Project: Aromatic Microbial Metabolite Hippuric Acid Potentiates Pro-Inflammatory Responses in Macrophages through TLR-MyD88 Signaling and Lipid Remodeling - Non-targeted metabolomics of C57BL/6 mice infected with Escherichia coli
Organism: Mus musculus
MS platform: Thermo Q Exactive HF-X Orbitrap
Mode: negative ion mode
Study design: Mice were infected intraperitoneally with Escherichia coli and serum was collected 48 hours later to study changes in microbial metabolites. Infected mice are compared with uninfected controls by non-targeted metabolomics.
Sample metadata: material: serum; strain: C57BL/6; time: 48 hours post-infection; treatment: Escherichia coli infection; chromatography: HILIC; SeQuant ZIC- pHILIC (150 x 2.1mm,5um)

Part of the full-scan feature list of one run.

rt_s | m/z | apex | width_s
435 | 172.9578 | 6.2e5 | 31
435 | 262.0252 | 3.5e5 | 9
435 | 103.0036 | 3.3e5 | 10
435 | 171.0775 | 2.8e5 | 17
435 | 128.0716 | 2.7e5 | 12
435 | 168.0335 | 2.4e5 | 9
436 | 650.1402 | 3.7e6 | 27
436 | 132.0301 | 2.7e6 | 8
436 | 196.0649 | 2.2e6 | 24
436 | 248.0543 | 1.8e6 | 37
436 | 209.9342 | 1.4e6 | 30
436 | 181.0288 | 1.2e6 | 10
436 | 652.1362 | 1.2e6 | 28
436 | 167.0132 | 1.1e6 | 7
436 | 255.0350 | 8.7e5 | 12
436 | 178.0543 | 5.3e5 | 36
436 | 313.9084 | 4.0e5 | 28
436 | 304.0159 | 3.8e5 | 26
436 | 333.0123 | 3.5e5 | 12
436 | 114.0196 | 3.2e5 | 9
436 | 197.8079 | 3.2e5 | 17
436 | 379.0551 | 2.8e5 | 8
436 | 134.8647 | 2.8e5 | 52
436 | 433.1940 | 2.6e5 | 10
436 | 195.8109 | 2.4e5 | 33
436 | 254.0386 | 2.3e5 | 13
436 | 245.0003 | 2.3e5 | 7
436 | 274.1120 | 2.2e5 | 8
436 | 165.8373 | 2.1e5 | 15
437 | 173.0091 | 2.9e6 | 19
437 | 336.8985 | 7.4e5 | 30
437 | 99.9701 | 3.7e5 | 27
437 | 257.9248 | 3.1e5 | 13
437 | 96.9620 | 2.2e5 | 10
439 | 129.0193 | 2.8e6 | 52
439 | 220.0827 | 1.4e6 | 11
439 | 215.0328 | 4.8e5 | 29
439 | 152.0483 | 4.7e5 | 13
439 | 88.0040 | 4.2e5 | 7
439 | 242.1035 | 4.2e5 | 36
440 | 187.0724 | 6.0e5 | 6
440 | 452.1192 | 5.1e5 | 10
440 | 306.0129 | 2.9e5 | 26
440 | 290.0706 | 2.8e5 | 8
440 | 245.1143 | 2.3e5 | 9
440 | 163.8403 | 2.2e5 | 17
440 | 134.8661 | 2.2e5 | 36
441 | 312.9084 | 2.1e6 | 26
441 | 330.9190 | 1.6e6 | 34
441 | 72.9431 | 1.1e6 | 13
441 | 132.9542 | 8.7e5 | 31
441 | 76.9700 | 8.0e5 | 16
441 | 314.9054 | 7.6e5 | 33
441 | 311.9121 | 4.2e5 | 29
441 | 276.9316 | 4.2e5 | 33
441 | 187.0193 | 3.1e5 | 20
441 | 201.1245 | 2.7e5 | 12
441 | 74.9401 | 2.1e5 | 9
442 | 92.9280 | 2.7e6 | 31
442 | 215.0926 | 2.6e6 | 11
442 | 130.9572 | 2.2e6 | 18
442 | 94.9251 | 2.1e6 | 13
442 | 70.9460 | 1.3e6 | 12
442 | 258.9210 | 1.2e6 | 28
442 | 87.0087 | 1.2e6 | 24
442 | 185.0222 | 1.0e6 | 21
442 | 177.0404 | 9.3e5 | 13
442 | 198.9543 | 5.5e5 | 28
442 | 252.9417 | 4.1e5 | 11
442 | 329.9226 | 3.8e5 | 36
442 | 273.1013 | 3.2e5 | 29
442 | 164.8395 | 3.0e5 | 10
442 | 162.8424 | 2.7e5 | 25
442 | 274.1298 | 2.4e5 | 12
443 | 229.0484 | 1.1e6 | 8
443 | 269.0143 | 7.1e5 | 6
443 | 152.9957 | 6.5e5 | 7
443 | 173.0818 | 5.0e5 | 9
443 | 360.0495 | 3.6e5 | 7
443 | 200.0676 | 2.2e5 | 8
443 | 171.0411 | 2.1e5 | 9
444 | 147.0298 | 2.0e6 | 43
444 | 290.0882 | 9.8e5 | 9
444 | 174.9566 | 7.3e5 | 11
444 | 96.9719 | 6.3e5 | 4
444 | 132.8678 | 5.4e5 | 52
444 | 230.1034 | 4.6e5 | 16
444 | 313.0567 | 4.6e5 | 8
444 | 161.0091 | 2.6e5 | 29
444 | 244.1191 | 2.4e5 | 42
444 | 346.9914 | 2.1e5 | 7
445 | 134.8946 | 3.8e6 | 9
445 | 136.0330 | 2.8e6 | 4
445 | 111.0199 | 2.6e6 | 8
445 | 136.8915 | 1.2e6 | 43
445 | 390.9815 | 3.6e5 | 7
446 | 239.0037 | 2.3e6 | 12
446 | 334.9916 | 1.4e6 | 12
446 | 238.0073 | 5.8e5 | 12
446 | 333.9952 | 3.2e5 | 14
